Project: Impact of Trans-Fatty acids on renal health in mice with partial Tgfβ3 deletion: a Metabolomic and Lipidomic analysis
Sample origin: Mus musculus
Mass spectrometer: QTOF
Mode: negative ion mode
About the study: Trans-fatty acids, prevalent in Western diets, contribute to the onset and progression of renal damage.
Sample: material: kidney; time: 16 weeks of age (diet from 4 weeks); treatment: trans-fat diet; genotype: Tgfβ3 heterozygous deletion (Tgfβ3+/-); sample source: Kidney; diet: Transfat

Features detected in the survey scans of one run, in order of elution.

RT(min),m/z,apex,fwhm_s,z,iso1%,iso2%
11.73,355.987,1.3e3,262,-,-,-
11.73,311.962,1.0e3,42,-,-,-
11.78,108.989,8.9e2,18,-,-,-
11.82,176.950,8.7e2,19,-,-,-
11.83,765.575,1.3e3,24,1,50,-
11.83,362.942,8.6e2,205,-,-,-
11.85,880.084,1.0e3,186,1,64,-
11.88,180.900,1.4e3,34,-,-,-
11.88,376.951,1.3e3,59,-,-,-
11.88,363.927,1.3e3,57,-,-,-
11.90,818.066,2.3e3,240,-,-,-
11.92,255.233,9.8e2,77,-,-,-
11.92,368.006,8.4e2,42,-,-,-
11.93,878.088,1.1e3,191,-,-,-
11.93,168.989,9.7e2,186,-,-,-
11.98,444.021,9.3e2,244,-,-,-
12.00,146.961,1.1e3,21,-,-,-
12.02,598.008,1.2e3,245,-,-,-
12.02,625.107,9.6e2,210,-,-,-
12.02,289.907,9.3e2,157,-,-,-
12.03,763.560,1.7e3,26,-,-,-
12.03,225.006,1.0e3,47,-,-,-
12.03,377.948,9.1e2,136,-,-,-
12.05,310.931,1.9e3,248,-,-,-
12.05,144.923,8.8e2,98,-,-,-
12.05,371.958,8.6e2,155,-,-,-
12.07,299.935,3.1e3,245,-,-,-
12.07,597.011,1.1e3,132,-,-,-
12.08,449.971,1.8e3,177,-,-,-
12.10,256.935,1.4e3,153,-,-,-
12.10,812.549,8.4e2,13,-,-,-
12.12,221.948,2.2e3,241,-,-,-
12.13,698.558,1.2e3,12,1,54,-
12.13,340.985,9.3e2,47,-,-,-
12.15,130.944,1.4e3,176,-,-,-
12.17,855.502,1.0e3,24,-,-,-
12.18,235.926,2.6e3,279,-,-,-
12.20,679.411,2.8e3,14,1,42,-
12.20,669.383,1.6e3,21,1,47,42
12.20,180.917,1.2e3,15,-,-,-
12.20,874.154,9.0e2,16,-,-,-
12.22,316.948,1.5e3,70,-,-,-
12.22,570.466,1.1e3,15,1,47,-
12.22,275.905,9.5e2,26,-,-,-
12.22,597.484,9.0e2,21,1,53,-
12.23,534.489,1.3e3,16,1,34,-
12.25,248.962,2.4e3,292,-,-,-
12.25,499.969,1.1e3,129,-,-,-
12.25,394.891,1.1e3,70,-,-,-
12.27,748.515,1.1e3,37,-,-,-
12.27,465.920,8.7e2,233,-,-,-
12.30,365.921,1.1e3,32,-,-,-
12.30,233.861,9.8e2,102,-,-,-
12.30,859.161,9.0e2,138,-,-,-
12.32,294.954,1.0e3,202,-,-,-
12.32,262.858,8.9e2,34,-,-,-
12.33,117.930,1.5e3,123,-,-,-
12.33,771.563,1.4e3,21,-,-,-
12.33,384.936,1.0e3,196,-,-,-
12.33,381.233,9.5e2,207,-,-,-
12.35,352.860,1.6e3,169,-,-,-
12.35,745.500,1.1e3,56,-,-,-
12.35,134.895,9.8e2,129,-,-,-
12.37,671.029,9.4e2,252,-,-,-
12.37,326.904,9.1e2,220,-,-,-
12.38,523.989,1.3e3,226,-,-,-
12.40,798.528,1.7e3,24,-,-,-
12.42,180.917,1.3e3,100,-,-,-
12.42,522.992,1.3e3,170,-,-,-
12.42,446.905,9.4e2,214,-,-,-
12.43,420.844,1.4e3,211,-,-,-
12.43,340.985,8.7e2,91,-,-,-
12.45,114.934,8.8e2,7,-,-,-
12.45,1036.993,8.6e2,426,-,-,-
12.47,831.094,9.7e2,328,-,-,-
12.48,256.953,9.8e2,7,-,-,-
12.52,1019.513,1.9e3,25,-,-,-
12.52,185.884,9.4e2,52,-,-,-
12.52,183.011,8.5e2,33,-,-,-
12.53,568.495,1.0e3,15,-,-,-
12.53,123.005,9.4e2,45,-,-,-
12.53,244.973,8.7e2,14,-,-,-
12.55,370.003,2.0e3,255,-,-,-
12.55,983.462,1.4e3,27,-,-,-
12.55,1000.942,1.4e3,355,-,-,-
12.55,914.471,1.2e3,29,-,-,-
12.55,818.559,1.0e3,35,-,-,-
12.55,311.962,8.5e2,76,-,-,-
12.57,739.535,1.7e3,27,-,-,-
12.57,982.457,1.4e3,29,-,-,-
12.57,861.545,1.3e3,26,-,-,-
12.57,897.491,1.0e3,25,-,-,-
12.57,1050.444,9.9e2,33,1,87,-
12.57,236.950,9.4e2,25,-,-,-
12.57,806.528,8.5e2,36,-,-,-
12.58,867.518,3.0e3,20,-,-,-
12.58,945.510,2.2e3,28,1,78,41
12.58,960.475,1.9e3,28,1,93,38
12.58,915.476,1.7e3,27,-,-,-
12.58,764.554,1.5e3,32,-,-,-
12.58,1028.461,1.1e3,29,1,92,-
12.58,1020.517,9.3e2,30,-,-,-
12.60,829.096,2.3e3,301,1,78,-
12.60,293.987,1.9e3,254,-,-,-
12.60,890.491,8.6e2,31,1,68,-
12.62,680.058,2.6e3,293,1,62,-
12.62,459.004,2.4e3,253,-,-,-
12.62,689.551,1.6e3,26,-,-,-
12.62,1013.496,1.4e3,30,-,-,-
12.62,833.514,1.3e3,34,-,-,-
12.62,829.499,1.1e3,30,-,-,-
12.63,738.537,1.7e3,33,-,-,-
12.63,831.510,1.0e3,30,-,-,-
12.63,916.479,9.7e2,27,-,-,-
12.63,1081.482,9.0e2,36,-,-,-
12.63,863.542,8.4e2,17,-,-,-
12.65,828.095,3.1e3,265,-,-,-
12.65,847.491,1.1e3,25,1,65,-
12.65,889.496,8.5e2,26,-,-,-
12.68,775.532,3.1e3,52,-,-,-
12.68,805.522,1.4e3,36,-,-,-
12.68,814.107,8.6e2,98,-,-,-
12.70,765.562,9.6e2,34,-,-,-
12.73,1087.501,9.1e2,35,-,-,-
12.75,843.516,2.1e3,31,-,-,-
12.75,807.506,1.8e3,31,-,-,-
12.75,244.972,1.1e3,16,-,-,-
12.75,256.953,1.0e3,20,-,-,-
12.75,225.006,9.8e2,33,-,-,-
12.78,292.984,9.0e2,37,-,-,-
12.80,808.510,1.1e3,38,-,-,-
12.82,823.542,9.4e2,15,-,-,-
12.82,327.960,8.7e2,8,-,-,-
12.85,804.479,1.3e3,26,-,-,-
12.85,122.931,8.5e2,49,-,-,-
12.87,822.536,1.7e3,15,-,-,-
12.90,150.963,9.0e2,51,-,-,-
12.90,818.513,8.6e2,18,-,-,-
12.92,321.212,8.5e2,144,-,-,-
12.93,534.020,1.3e3,253,-,-,-
12.93,743.487,1.2e3,34,1,42,-
12.97,839.507,9.9e2,30,-,-,-
12.97,180.899,9.1e2,24,-,-,-
12.98,193.030,8.8e2,8,-,-,-
13.00,173.871,8.4e2,53,-,-,-
13.02,137.899,8.4e2,8,-,-,-
13.03,917.534,9.6e2,30,-,-,-
13.05,129.867,1.0e3,187,-,-,-
13.07,751.533,2.7e3,31,-,-,-
13.07,473.400,1.6e3,53,-,-,-
13.10,773.525,1.2e3,48,-,-,-
13.10,176.952,9.4e2,19,-,-,-
13.12,385.982,3.0e3,256,-,-,-
13.12,916.529,1.4e3,31,-,-,-
13.12,185.884,9.7e2,27,-,-,-
13.12,108.989,9.6e2,11,-,-,-
13.12,142.897,8.5e2,26,-,-,-
13.13,810.521,1.3e3,16,-,-,-
13.15,694.481,1.2e3,15,1,43,-
13.17,608.039,1.2e3,288,-,-,-
13.17,262.859,8.9e2,27,-,-,-
13.17,369.012,8.7e2,124,-,-,-
13.18,892.509,1.3e3,14,-,-,-
13.18,836.543,9.5e2,27,-,-,-
13.18,896.080,9.1e2,116,-,-,-
13.18,394.892,8.7e2,63,-,-,-
13.20,255.942,9.6e2,43,-,-,-
13.25,832.545,1.9e3,40,-,-,-
13.25,899.562,1.7e3,22,1,35,-
13.25,146.957,1.1e3,21,-,-,-
13.27,855.498,9.1e2,23,-,-,-
13.28,256.952,9.0e2,10,-,-,-
13.28,901.508,8.7e2,23,-,-,-
13.32,898.559,2.7e3,21,-,-,-
13.32,841.524,2.4e3,19,1,60,-
13.32,868.530,2.3e3,42,-,-,-
13.32,102.934,1.9e3,346,-,-,-
13.33,854.495,1.9e3,25,-,-,-
13.33,925.504,1.8e3,17,1,59,-
13.33,892.484,1.2e3,17,-,-,-
13.33,875.150,9.8e2,144,1,70,-
13.33,768.500,9.5e2,37,-,-,-
13.33,446.905,8.9e2,49,-,-,-
13.35,61.989,8.4e2,66,-,-,-
13.37,942.546,1.5e3,24,-,-,-
13.38,806.538,1.3e3,23,-,-,-
13.40,803.556,1.0e3,35,-,-,-
13.42,892.527,1.1e3,15,-,-,-
13.42,850.953,8.5e2,59,-,-,-
13.43,664.447,2.3e3,13,1,53,-
13.43,751.585,1.6e3,24,-,-,-
13.43,877.552,8.8e2,18,-,-,-
13.43,667.448,8.5e2,9,-,-,-
13.45,650.498,2.1e3,12,1,44,-
13.45,765.521,1.2e3,24,-,-,-
13.45,943.549,8.9e2,28,-,-,-
13.45,679.431,8.4e2,6,-,-,-
13.47,841.563,1.4e3,10,1,56,-
13.47,652.475,1.4e3,13,-,-,-
13.47,661.369,1.4e3,13,1,49,68
13.48,666.446,1.5e3,12,-,-,-
13.48,140.900,8.8e2,55,-,-,-
13.50,574.480,1.8e3,13,-,-,-
13.50,893.086,1.8e3,87,-,-,-
13.50,122.931,8.4e2,16,-,-,-
13.52,895.082,1.4e3,95,-,-,-
13.52,201.896,8.7e2,115,-,-,-
13.52,233.861,8.7e2,72,-,-,-
13.55,243.890,1.1e3,174,-,-,-
13.57,784.547,1.0e3,30,-,-,-
13.57,1112.730,9.5e2,8,-,-,-
13.57,225.006,9.2e2,12,-,-,-
13.60,873.158,1.3e3,110,-,-,-
13.62,990.530,1.9e3,19,2,63,-
13.62,874.150,1.2e3,155,-,-,-
13.63,832.532,9.6e2,7,-,-,-
13.65,912.517,2.8e3,23,1,50,22
13.65,761.577,2.4e3,17,-,-,-
13.65,892.085,2.3e3,92,-,-,-
13.65,869.534,1.4e3,49,-,-,-
13.65,953.493,1.1e3,24,1,75,-
13.65,221.968,9.5e2,6,-,-,-
13.65,1013.031,9.0e2,15,-,-,-
13.67,990.029,2.2e3,12,1,53,-
13.67,894.083,2.0e3,90,-,-,-
13.67,199.900,1.8e3,131,-,-,-
13.67,888.123,1.4e3,144,-,-,-
13.67,906.502,1.0e3,23,-,-,-
13.68,791.588,1.1e3,9,-,-,-
13.68,954.101,8.9e2,70,-,-,-
13.68,767.533,8.6e2,18,-,-,-
13.70,907.430,1.8e3,13,-,-,-
13.70,607.041,1.6e3,259,-,-,-
13.70,846.537,1.5e3,25,-,-,-
13.70,976.423,9.1e2,12,-,-,-
13.70,960.453,9.1e2,15,-,-,-
13.70,1035.461,8.8e2,18,-,-,-
13.72,966.470,1.4e3,14,1,59,-
13.72,159.894,1.2e3,32,-,-,-
13.72,893.464,1.2e3,10,-,-,-
13.72,226.998,1.2e3,25,-,-,-
13.72,682.057,1.1e3,255,-,-,-
13.72,108.989,8.5e2,7,-,-,-
13.73,717.524,1.5e3,31,-,-,-
13.73,860.478,9.4e2,7,-,-,-
13.75,160.893,1.2e3,127,-,-,-
13.75,1013.525,1.1e3,25,-,-,-
13.75,952.105,1.1e3,84,1,74,-
13.77,840.531,2.5e3,23,-,-,-
13.77,908.436,1.8e3,15,1,53,-
13.77,922.488,1.5e3,36,-,-,-
13.77,892.467,1.1e3,18,-,-,-
13.77,1049.502,9.4e2,30,-,-,-
13.77,740.087,8.4e2,38,-,-,-
13.78,904.112,3.1e3,128,-,-,-
13.78,842.531,1.5e3,32,-,-,-
13.78,146.956,1.2e3,25,-,-,-
13.78,176.951,9.5e2,25,-,-,-
13.78,997.495,9.3e2,34,-,-,-
13.78,1116.487,8.6e2,35,1,68,-
13.80,980.511,2.4e3,43,1,60,-
13.80,760.549,2.3e3,24,-,-,-
13.80,1027.508,2.2e3,24,1,60,30
13.80,1054.520,2.2e3,22,1,67,-
13.80,814.556,8.9e2,8,-,-,-
13.82,1048.499,1.5e3,37,-,-,-
13.82,1064.477,1.0e3,27,1,76,-
13.82,923.486,8.4e2,27,-,-,-
13.83,797.531,1.0e3,62,-,-,-
13.85,996.491,1.6e3,24,-,-,-
13.85,292.983,1.1e3,44,-,-,-
13.85,852.488,1.0e3,12,-,-,-
13.85,209.928,1.0e3,56,-,-,-
13.85,1010.458,9.6e2,17,-,-,-
13.87,841.533,1.5e3,34,-,-,-
13.87,943.475,1.2e3,20,1,50,-
13.87,970.531,1.1e3,39,-,-,-
13.87,1004.441,8.8e2,14,-,-,-
13.88,907.531,2.4e3,23,-,-,-
13.88,821.534,2.2e3,37,-,-,-
13.88,952.423,1.7e3,16,1,48,-
13.88,836.480,1.4e3,15,1,68,-
13.88,226.027,9.4e2,40,-,-,-
13.88,176.950,9.2e2,22,-,-,-
13.88,909.534,8.8e2,35,-,-,-
13.90,180.987,3.2e3,86,-,-,-
13.90,868.465,2.2e3,17,1,71,32
13.90,163.923,1.9e3,50,-,-,-
13.90,854.550,1.7e3,9,-,-,-
13.90,936.454,1.5e3,17,1,52,-
13.90,838.432,1.3e3,14,1,51,-
13.90,981.940,1.2e3,421,-,-,-
13.90,255.233,1.2e3,51,-,-,-
13.90,936.514,9.4e2,54,-,-,-
13.90,921.555,9.1e2,24,-,-,-
13.90,920.478,8.4e2,18,-,-,-
13.92,942.470,2.3e3,20,-,-,-
13.92,105.014,2.0e3,109,-,-,-
13.92,951.419,1.2e3,16,-,-,-
13.92,990.514,9.0e2,32,-,-,-
13.93,908.530,1.7e3,26,-,-,-
13.93,128.933,1.2e3,22,-,-,-
13.93,861.536,1.1e3,24,-,-,-
13.95,1000.511,1.3e3,30,-,-,-
13.95,937.609,1.3e3,12,1,60,-
13.95,813.491,8.7e2,25,-,-,-
13.97,1000.042,1.1e3,13,1,55,-
13.98,793.527,1.7e3,41,1,74,-
13.98,303.233,1.1e3,24,-,-,-
13.98,1024.932,1.1e3,357,-,-,-
13.98,965.530,9.7e2,38,1,69,-
14.00,903.549,2.0e3,38,-,-,-
14.00,736.549,1.5e3,33,1,53,-
14.00,972.492,1.3e3,33,-,-,-
14.00,1024.502,1.0e3,46,-,-,-
14.00,1040.480,9.5e2,22,-,-,-
14.00,1109.471,9.2e2,33,-,-,-
14.02,956.514,1.7e3,64,-,-,-
14.02,225.007,1.3e3,15,-,-,-
14.02,123.005,9.9e2,104,-,-,-
14.02,933.516,9.2e2,37,-,-,-
14.03,878.529,2.0e3,20,1,47,-
14.03,948.492,1.4e3,37,1,59,-
14.03,1008.529,8.8e2,30,-,-,-
14.05,979.508,2.1e3,33,-,-,-
14.05,1003.513,2.0e3,29,1,69,-
14.05,696.497,1.5e3,38,1,51,-
14.05,819.543,1.2e3,67,-,-,-
14.05,1016.481,9.2e2,31,-,-,-
14.05,1153.461,8.4e2,22,-,-,-
14.07,816.533,1.9e3,30,1,54,50
14.07,584.526,1.8e3,11,-,-,-
14.07,1030.520,1.7e3,30,1,68,-
14.07,952.513,1.5e3,33,-,-,-
14.07,165.939,1.2e3,117,-,-,-
14.07,957.518,9.3e2,31,-,-,-
14.07,744.543,8.5e2,11,-,-,-
14.08,886.535,2.3e3,22,1,42,-
14.08,90.998,1.6e3,82,-,-,-
14.08,906.110,1.0e3,118,-,-,-
14.10,932.513,1.7e3,33,-,-,-
14.10,974.494,1.1e3,94,1,90,-
14.10,1001.507,9.3e2,33,-,-,-
14.12,1085.471,8.4e2,29,1,88,-
14.13,951.517,2.6e3,25,-,-,-
14.13,253.919,2.1e3,81,-,-,-
14.13,854.527,1.8e3,23,1,55,-
14.13,921.612,1.1e3,25,-,-,-
14.13,973.495,9.3e2,22,-,-,-
14.13,1068.488,9.0e2,32,-,-,-
14.15,608.526,1.9e3,18,-,-,-
14.15,775.542,1.1e3,42,-,-,-
14.15,1036.552,1.0e3,11,-,-,-
14.17,872.552,2.6e3,34,-,-,-
14.17,198.966,1.1e3,63,-,-,-
14.17,906.491,1.0e3,20,-,-,-
14.17,122.930,9.4e2,13,-,-,-
14.17,744.048,8.8e2,22,-,-,-
14.18,838.500,3.0e3,25,1,55,-
14.18,1006.521,1.9e3,40,-,-,-
14.18,160.990,1.6e3,405,-,-,-
14.18,1013.050,1.3e3,13,2,127,-
14.18,967.107,1.0e3,48,-,-,-
14.18,795.951,8.8e2,57,-,-,-
14.20,964.134,9.3e2,110,-,-,-
14.20,873.159,9.0e2,24,-,-,-
14.20,196.969,8.5e2,27,-,-,-
14.22,940.538,1.5e3,30,-,-,-
14.22,352.859,1.2e3,28,-,-,-
14.22,962.137,1.1e3,131,-,-,-
14.22,900.572,1.1e3,21,-,-,-
14.22,889.124,9.9e2,138,-,-,-
14.22,1129.461,9.4e2,26,-,-,-
14.23,905.111,1.7e3,74,-,-,-
14.23,910.616,9.7e2,15,-,-,-
14.25,375.951,1.3e3,20,-,-,-
14.25,221.025,1.2e3,174,-,-,-
14.25,948.153,9.2e2,65,-,-,-
14.27,786.564,2.8e3,28,-,-,-
14.27,867.540,2.0e3,22,-,-,-
14.27,226.998,9.7e2,15,-,-,-
14.27,180.918,8.8e2,10,-,-,-
14.27,295.990,8.6e2,25,-,-,-
14.28,858.558,3.0e3,22,-,-,-
14.28,1007.527,1.2e3,37,-,-,-
14.28,919.474,1.1e3,22,1,58,-
14.28,248.967,9.6e2,60,-,-,-
14.28,1061.474,9.0e2,38,-,-,-
14.28,815.505,8.7e2,8,-,-,-
14.28,916.451,8.5e2,35,-,-,-
14.30,934.452,2.0e3,18,1,50,-
14.30,933.446,1.9e3,17,-,-,-
14.30,244.973,9.4e2,87,-,-,-
14.30,160.893,8.5e2,27,-,-,-
14.32,888.450,8.9e2,17,-,-,-
14.33,992.482,1.6e3,39,1,79,-
14.33,918.475,1.3e3,31,-,-,-
14.33,944.481,1.1e3,39,-,-,-
14.33,963.138,9.4e2,136,-,-,-
14.35,787.569,1.5e3,28,-,-,-
